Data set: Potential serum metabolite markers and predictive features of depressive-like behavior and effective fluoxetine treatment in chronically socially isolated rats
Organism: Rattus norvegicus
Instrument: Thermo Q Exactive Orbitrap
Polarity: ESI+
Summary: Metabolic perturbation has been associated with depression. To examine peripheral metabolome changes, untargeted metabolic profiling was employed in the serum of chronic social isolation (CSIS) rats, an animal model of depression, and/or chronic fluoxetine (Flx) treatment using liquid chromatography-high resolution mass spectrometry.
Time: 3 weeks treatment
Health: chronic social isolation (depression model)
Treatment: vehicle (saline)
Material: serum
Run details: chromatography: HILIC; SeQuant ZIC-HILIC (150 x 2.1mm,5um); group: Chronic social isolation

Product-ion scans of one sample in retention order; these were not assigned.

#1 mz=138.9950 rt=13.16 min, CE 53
{"masses": [51.6412, 52.5588, 52.9859, 54.7820, 59.4406, 72.4775, 77.1496, 84.2567, 92.1104, 106.5836],
 "heights": [46, 47, 43, 47, 48, 58, 53, 46, 100, 49]}

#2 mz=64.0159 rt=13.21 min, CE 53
{"masses": [64.0187],
 "heights": [100]}

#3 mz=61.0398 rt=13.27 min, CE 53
{"masses": [61.0401, 61.0845],
 "heights": [100, 2]}

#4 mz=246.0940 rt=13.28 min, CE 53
{"masses": [50.6664, 78.3020, 122.0139, 246.0955],
 "heights": [34, 36, 41, 100]}

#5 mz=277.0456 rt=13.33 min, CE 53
{"masses": [54.0572, 148.0042, 203.0557, 235.7624, 277.0443],
 "heights": [45, 79, 55, 61, 100]}

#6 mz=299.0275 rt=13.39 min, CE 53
{"masses": [63.4167, 78.7363, 87.3001, 160.8693, 180.8977, 223.5505],
 "heights": [81, 92, 87, 91, 98, 100]}

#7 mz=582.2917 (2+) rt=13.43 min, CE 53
{"masses": [84.0447, 84.0810, 86.0967, 129.1030, 142.5594, 154.6665, 279.4400, 454.1952, 468.7750, 551.7308, 582.2886, 663.9365, 926.7957],
 "heights": [9, 100, 51, 16, 6, 7, 7, 8, 7, 8, 23, 8, 7]}

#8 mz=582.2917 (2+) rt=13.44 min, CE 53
{"masses": [81.4710, 84.0446, 84.0809, 85.0844, 86.0966, 86.7639, 129.1029, 130.0502, 158.2443, 214.9226, 281.4289, 288.1233, 538.2050, 869.9539],
 "heights": [7, 12, 100, 12, 47, 10, 19, 8, 8, 8, 8, 9, 9, 13]}

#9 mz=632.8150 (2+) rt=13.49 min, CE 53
{"masses": [88.0393, 91.9505, 109.1088, 111.7797, 112.0759, 113.0720, 129.1024, 130.0870, 138.5344, 144.5480, 175.1093, 197.0698, 204.6462, 563.4727, 632.8193, 672.1276, 890.0089, 1107.9369],
 "heights": [22, 50, 14, 15, 27, 14, 67, 40, 15, 15, 15, 13, 16, 18, 100, 17, 18, 22]}

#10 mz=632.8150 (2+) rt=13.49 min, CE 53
{"masses": [99.6587, 112.0758, 129.1028, 130.0866, 425.5058, 479.0770, 632.8212, 1063.4839],
 "heights": [20, 34, 53, 55, 25, 22, 100, 24]}

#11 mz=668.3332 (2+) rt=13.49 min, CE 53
{"masses": [119.4938, 129.1023, 132.8720, 142.0985, 196.7350, 371.7082, 668.3327, 778.2065, 862.3028],
 "heights": [37, 44, 32, 31, 35, 37, 100, 52, 43]}

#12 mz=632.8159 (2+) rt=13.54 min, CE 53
{"masses": [88.0394, 96.0798, 96.9612, 104.2218, 112.0763, 129.1027, 130.0868, 138.5346, 332.5203, 575.6046, 634.3228, 916.9984, 1063.5002, 1064.4822],
 "heights": [57, 30, 28, 28, 84, 100, 82, 30, 36, 35, 62, 37, 42, 39]}

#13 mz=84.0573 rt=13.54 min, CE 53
{"masses": [56.0499, 62.6552, 77.2639],
 "heights": [100, 17, 18]}

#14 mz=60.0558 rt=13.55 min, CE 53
{"masses": [60.0561, 60.0812],
 "heights": [100, 15]}

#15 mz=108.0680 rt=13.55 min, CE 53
{"masses": [53.2037, 53.2342, 56.8583, 73.8728],
 "heights": [94, 77, 79, 100]}

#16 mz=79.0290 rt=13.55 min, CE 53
{"masses": [52.0187, 79.0291],
 "heights": [100, 9]}

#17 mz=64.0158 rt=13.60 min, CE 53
{"masses": [61.1130, 64.0185],
 "heights": [55, 100]}

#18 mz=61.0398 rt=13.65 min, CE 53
{"masses": [61.0401, 61.0847],
 "heights": [100, 1]}

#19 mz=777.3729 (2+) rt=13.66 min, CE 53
{"masses": [120.0805, 137.5162, 153.0670, 159.0760, 177.4197, 201.1503, 255.5358, 336.2757, 619.2916, 777.3768, 924.4523],
 "heights": [36, 6, 7, 8, 6, 7, 7, 10, 12, 100, 12]}

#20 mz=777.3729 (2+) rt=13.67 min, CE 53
{"masses": [110.1180, 120.0807, 125.7589, 158.0938, 171.0767, 175.1206, 195.2324, 348.1241, 415.7573, 427.4489, 438.7771, 472.1972, 777.3774, 852.7363, 887.4565, 940.6625, 988.1343, 1256.4274],
 "heights": [12, 88, 15, 14, 17, 19, 17, 21, 22, 20, 20, 26, 100, 23, 28, 27, 25, 31]}

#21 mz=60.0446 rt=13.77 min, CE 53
{"masses": [60.0561, 60.0812],
 "heights": [100, 16]}

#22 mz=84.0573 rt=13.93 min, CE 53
{"masses": [52.9583, 56.0500],
 "heights": [13, 100]}

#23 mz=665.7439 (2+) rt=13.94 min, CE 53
{"masses": [91.9509, 104.1073, 144.3702, 188.6432, 221.0187, 259.2038, 280.0916, 288.3642, 289.6189, 537.1926, 614.3907, 694.3865, 794.3068, 795.2974, 1218.0851],
 "heights": [38, 93, 12, 12, 93, 14, 33, 14, 14, 66, 15, 13, 100, 21, 15]}

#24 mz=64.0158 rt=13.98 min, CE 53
{"masses": [51.3493, 55.0974, 64.0186],
 "heights": [61, 52, 100]}

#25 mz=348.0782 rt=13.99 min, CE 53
{"masses": [57.1316, 60.5623, 63.7244, 73.5048, 75.2602, 223.3685],
 "heights": [82, 88, 85, 96, 90, 100]}

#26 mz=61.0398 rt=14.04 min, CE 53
{"masses": [51.5820, 53.0040, 54.9905, 55.9180, 58.2456, 59.5018, 61.0401],
 "heights": [1, 1, 1, 1, 1, 1, 100]}

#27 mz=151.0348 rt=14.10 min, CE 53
{"masses": [59.0902, 66.6692, 75.1056, 85.2374, 109.6939],
 "heights": [94, 88, 100, 92, 99]}

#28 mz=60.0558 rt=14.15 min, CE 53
{"masses": [60.0448, 60.0561, 60.0812],
 "heights": [14, 100, 18]}

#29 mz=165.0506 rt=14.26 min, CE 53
{"masses": [76.8719, 92.0153, 125.0153, 134.1443],
 "heights": [78, 75, 94, 100]}

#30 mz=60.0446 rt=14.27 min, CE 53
{"masses": [60.0561, 60.0812],
 "heights": [100, 17]}

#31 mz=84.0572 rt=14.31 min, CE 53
{"masses": [56.0500, 74.0965, 75.9539],
 "heights": [100, 20, 21]}

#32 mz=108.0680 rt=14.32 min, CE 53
{"masses": [77.7223, 87.7637],
 "heights": [100, 88]}

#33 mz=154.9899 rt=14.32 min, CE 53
{"masses": [50.2967, 52.6979, 61.1826, 78.8683, 79.4710, 85.5232, 90.9474, 91.9502, 110.1971],
 "heights": [79, 68, 90, 77, 95, 74, 76, 100, 87]}

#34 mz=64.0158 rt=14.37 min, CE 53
{"masses": [51.8486, 55.0613, 55.6039, 57.0838, 59.1774],
 "heights": [90, 93, 100, 88, 88]}

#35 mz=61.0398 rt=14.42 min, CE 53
{"masses": [61.0401, 61.0844],
 "heights": [100, 1]}

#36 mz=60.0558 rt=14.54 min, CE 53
{"masses": [60.0448, 60.0561, 60.0812],
 "heights": [13, 100, 18]}

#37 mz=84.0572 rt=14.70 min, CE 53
{"masses": [52.7893, 56.0499, 73.3377],
 "heights": [15, 100, 16]}

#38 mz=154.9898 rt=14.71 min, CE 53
{"masses": [54.7108, 55.8835, 56.8396, 58.3177, 64.5064, 72.9375, 116.7453],
 "heights": [85, 94, 83, 82, 86, 100, 100]}

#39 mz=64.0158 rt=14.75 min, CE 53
{"masses": [50.0778, 60.6080, 61.3218, 64.0185],
 "heights": [64, 72, 67, 100]}

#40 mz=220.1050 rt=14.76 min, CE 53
{"masses": [55.9348, 81.9316, 95.0607, 103.0545, 125.0156, 128.0625, 133.0378, 146.0692, 178.0670, 187.9349, 209.1394, 220.1069],
 "heights": [29, 33, 51, 33, 65, 50, 88, 100, 36, 37, 35, 77]}

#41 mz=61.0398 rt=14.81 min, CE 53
{"masses": [55.4807, 61.0401],
 "heights": [1, 100]}

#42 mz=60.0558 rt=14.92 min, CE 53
{"masses": [60.0449, 60.0561, 60.0812],
 "heights": [14, 100, 16]}

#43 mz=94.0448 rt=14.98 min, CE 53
{"masses": [51.0116, 52.6644, 55.6323, 65.0807, 74.4610, 76.7909, 78.8316, 88.3295],
 "heights": [86, 72, 83, 97, 90, 100, 98, 93]}

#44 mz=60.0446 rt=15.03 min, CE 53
{"masses": [60.0561, 60.0812],
 "heights": [100, 19]}

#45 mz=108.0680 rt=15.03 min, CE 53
{"masses": [52.4491, 57.2934, 67.8057, 91.8708, 94.0248],
 "heights": [90, 81, 100, 96, 100]}

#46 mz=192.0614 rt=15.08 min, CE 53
{"masses": [68.9824, 82.0140, 86.9929, 100.0247, 105.0037, 110.0088, 118.0353, 123.0141, 123.0407, 128.0196, 141.0515, 146.0303, 151.0358, 169.0465],
 "heights": [25, 11, 55, 54, 88, 9, 28, 15, 7, 100, 3, 29, 19, 4]}

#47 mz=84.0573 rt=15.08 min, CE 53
{"masses": [56.0500, 56.9684, 77.0297],
 "heights": [100, 26, 32]}

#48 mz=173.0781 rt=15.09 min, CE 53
{"masses": [69.0700, 86.0968, 102.0100, 140.2089],
 "heights": [18, 100, 19, 17]}

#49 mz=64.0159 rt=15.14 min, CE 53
{"masses": [64.0186, 64.1024],
 "heights": [100, 64]}

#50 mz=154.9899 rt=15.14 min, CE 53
{"masses": [51.1576, 58.6217, 72.9372, 98.0562, 109.2655, 130.6346],
 "heights": [57, 73, 100, 75, 83, 98]}

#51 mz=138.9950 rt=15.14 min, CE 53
{"masses": [74.4060, 86.8615, 92.1102, 108.0482, 109.1919, 115.3180],
 "heights": [60, 62, 100, 60, 60, 71]}

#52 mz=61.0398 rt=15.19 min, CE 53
{"masses": [58.1983, 61.0401],
 "heights": [1, 100]}

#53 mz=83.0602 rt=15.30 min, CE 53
{"masses": [57.2665, 83.0606],
 "heights": [42, 100]}

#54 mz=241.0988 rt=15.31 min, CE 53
{"masses": [58.9955, 74.0061, 74.0238, 76.0214, 91.9502, 113.9832, 117.0653, 120.0116, 122.0278, 127.0127, 128.0161, 129.0652, 130.0735, 151.9837, 182.0637, 208.9698, 223.0900, 241.1008],
 "heights": [11, 100, 58, 13, 13, 9, 9, 46, 15, 63, 78, 9, 10, 28, 9, 9, 9, 33]}

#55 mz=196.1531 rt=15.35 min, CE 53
{"masses": [55.9492, 60.0571, 72.0712, 72.9374, 90.0948, 90.9480, 113.9641, 131.9748, 137.1039, 149.1324, 196.1550],
 "heights": [3, 19, 12, 53, 100, 13, 17, 5, 19, 18, 19]}

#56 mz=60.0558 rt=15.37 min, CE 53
{"masses": [60.0449, 60.0561, 60.0812],
 "heights": [14, 100, 20]}

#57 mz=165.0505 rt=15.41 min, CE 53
{"masses": [62.9943, 95.9405, 101.0256, 119.0192, 124.0599, 142.0360],
 "heights": [35, 36, 50, 100, 37, 39]}

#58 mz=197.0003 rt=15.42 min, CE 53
{"masses": [72.9374, 90.9478, 95.0609, 182.0078],
 "heights": [100, 60, 45, 42]}

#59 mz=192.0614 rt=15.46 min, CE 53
{"masses": [68.9825, 75.9372, 82.0140, 86.9930, 91.9506, 100.0246, 105.0036, 110.0089, 118.0353, 123.0140, 123.0411, 128.0197, 146.0304, 151.0356, 151.1734, 186.0332],
 "heights": [22, 2, 7, 57, 3, 53, 92, 10, 27, 16, 7, 100, 28, 24, 2, 2]}

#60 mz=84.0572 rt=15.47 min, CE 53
{"masses": [56.0499, 56.2687, 66.8595, 74.1494, 75.6926],
 "heights": [100, 17, 20, 20, 19]}

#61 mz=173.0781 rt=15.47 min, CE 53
{"masses": [51.2539, 53.6848, 56.2417, 58.1664, 65.5940, 67.3723, 78.8491, 80.5585, 81.0173, 83.7449, 86.0968, 117.3676, 155.3007, 173.0796],
 "heights": [21, 18, 26, 20, 22, 19, 19, 26, 25, 22, 100, 25, 26, 44]}

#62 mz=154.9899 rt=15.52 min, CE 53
{"masses": [72.9373, 113.9642, 114.0920],
 "heights": [100, 55, 44]}

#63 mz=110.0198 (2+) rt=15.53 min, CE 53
{"masses": [73.0751, 74.4128, 82.6898, 84.1689, 91.9495, 210.5271],
 "heights": [72, 72, 80, 80, 100, 91]}

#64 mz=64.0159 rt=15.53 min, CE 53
{"masses": [50.1991, 51.1506, 53.7683, 54.0411, 58.0027, 59.9427, 64.0183],
 "heights": [62, 61, 59, 76, 78, 70, 100]}

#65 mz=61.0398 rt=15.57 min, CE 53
{"masses": [61.0401],
 "heights": [100]}

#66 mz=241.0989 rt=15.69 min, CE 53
{"masses": [62.9987, 81.9250, 89.0389, 127.0126, 128.0160, 130.0740, 182.0632, 182.9036, 241.1006],
 "heights": [12, 11, 15, 88, 100, 15, 19, 10, 35]}

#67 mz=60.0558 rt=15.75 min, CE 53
{"masses": [60.0448, 60.0561, 60.0812],
 "heights": [14, 100, 19]}

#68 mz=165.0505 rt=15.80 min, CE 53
{"masses": [118.0794, 119.0196, 124.0407, 142.0350],
 "heights": [80, 100, 61, 52]}

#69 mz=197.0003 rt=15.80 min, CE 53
{"masses": [50.5014, 52.2383, 53.0544, 53.3535, 57.7499, 60.4614, 70.9581, 72.9375, 74.4299, 78.6468, 83.3582, 85.2508],
 "heights": [33, 36, 37, 41, 31, 37, 75, 100, 36, 48, 44, 45]}

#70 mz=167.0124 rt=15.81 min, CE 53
{"masses": [50.4282, 77.4294, 79.8400, 125.0152, 126.0194, 136.5284, 160.6200],
 "heights": [36, 39, 39, 38, 100, 45, 42]}

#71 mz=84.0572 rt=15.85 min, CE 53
{"masses": [54.6102, 56.0499, 80.3858, 80.7178],
 "heights": [12, 100, 18, 15]}

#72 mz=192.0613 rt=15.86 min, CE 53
{"masses": [60.9910, 61.9013, 68.9825, 82.0140, 86.9929, 91.9511, 93.0575, 100.0247, 105.0036, 110.0092, 118.0354, 123.0142, 128.0195, 146.0304, 151.0358],
 "heights": [5, 4, 21, 12, 58, 8, 5, 49, 87, 5, 29, 18, 100, 31, 16]}

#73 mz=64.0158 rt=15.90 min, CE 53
{"masses": [61.2677, 64.0184],
 "heights": [48, 100]}

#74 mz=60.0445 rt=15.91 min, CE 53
{"masses": [60.0448, 60.0561, 60.0812],
 "heights": [17, 100, 22]}
